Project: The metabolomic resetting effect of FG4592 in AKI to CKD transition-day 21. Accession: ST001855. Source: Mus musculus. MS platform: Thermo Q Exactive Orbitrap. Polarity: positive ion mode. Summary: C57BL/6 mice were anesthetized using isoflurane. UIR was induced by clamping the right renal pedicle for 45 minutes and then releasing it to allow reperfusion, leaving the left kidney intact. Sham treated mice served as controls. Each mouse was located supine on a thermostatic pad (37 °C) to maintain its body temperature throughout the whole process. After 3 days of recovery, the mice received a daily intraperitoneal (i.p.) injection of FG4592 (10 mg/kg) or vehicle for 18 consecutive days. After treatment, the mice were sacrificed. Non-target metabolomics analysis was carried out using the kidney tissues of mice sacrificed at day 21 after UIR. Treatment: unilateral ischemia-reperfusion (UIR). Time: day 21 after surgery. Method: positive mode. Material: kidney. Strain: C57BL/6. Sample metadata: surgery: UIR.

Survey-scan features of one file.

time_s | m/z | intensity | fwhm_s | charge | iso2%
454 | 174.0 | 1.7e5 | 9 | - | -
454 | 245.2 | 1.6e5 | 15 | - | -
454 | 156.1 | 1.5e5 | 11 | - | -
456 | 138.1 | 3.8e5 | 37 | - | -
456 | 84.1 | 2.5e5 | 12 | - | -
456 | 99.5 | 2.4e5 | 12 | - | -
457 | 147.0 | 9.2e5 | 6 | - | -
457 | 134.1 | 4.2e5 | 8 | - | -
457 | 114.1 | 4.1e5 | 81 | - | -
457 | 129.1 | 3.2e5 | 14 | - | -
457 | 187.1 | 3.1e5 | 8 | - | -
457 | 129.1 | 3.0e5 | 6 | - | -
457 | 157.0 | 2.8e5 | 78 | - | -
457 | 100.1 | 2.4e5 | 14 | - | -
457 | 125.1 | 2.0e5 | 29 | - | -
459 | 194.1 | 8.4e5 | 5 | - | -
459 | 107.1 | 4.9e5 | 15 | - | -
459 | 151.1 | 4.7e5 | 17 | - | -
459 | 152.1 | 2.5e5 | 17 | - | -
459 | 134.1 | 2.4e5 | 11 | - | -
459 | 191.1 | 2.1e5 | 14 | - | -
459 | 174.1 | 1.9e5 | 6 | - | -
459 | 222.1 | 1.8e5 | 12 | - | -
459 | 100.1 | 1.8e5 | 22 | - | -
459 | 167.1 | 1.8e5 | 20 | - | -
461 | 171.1 | 2.0e6 | 5 | 1 | 5
461 | 123.1 | 1.2e6 | 9 | - | -
461 | 128.1 | 7.7e5 | 9 | - | -
461 | 141.1 | 2.4e5 | 14 | - | -
461 | 154.1 | 1.8e5 | 23 | - | -
462 | 102.1 | 1.8e6 | 20 | - | -
462 | 102.1 | 9.9e5 | 35 | - | -
462 | 104.1 | 9.0e5 | 9 | - | -
462 | 144.1 | 7.7e5 | 6 | - | -
462 | 194.1 | 7.7e5 | 5 | - | -
462 | 127.1 | 6.6e5 | 6 | - | -
462 | 264.1 | 6.6e5 | 8 | - | -
462 | 144.1 | 5.0e5 | 8 | - | -
462 | 144.1 | 4.5e5 | 8 | - | -
462 | 269.0 | 4.3e5 | 6 | - | -
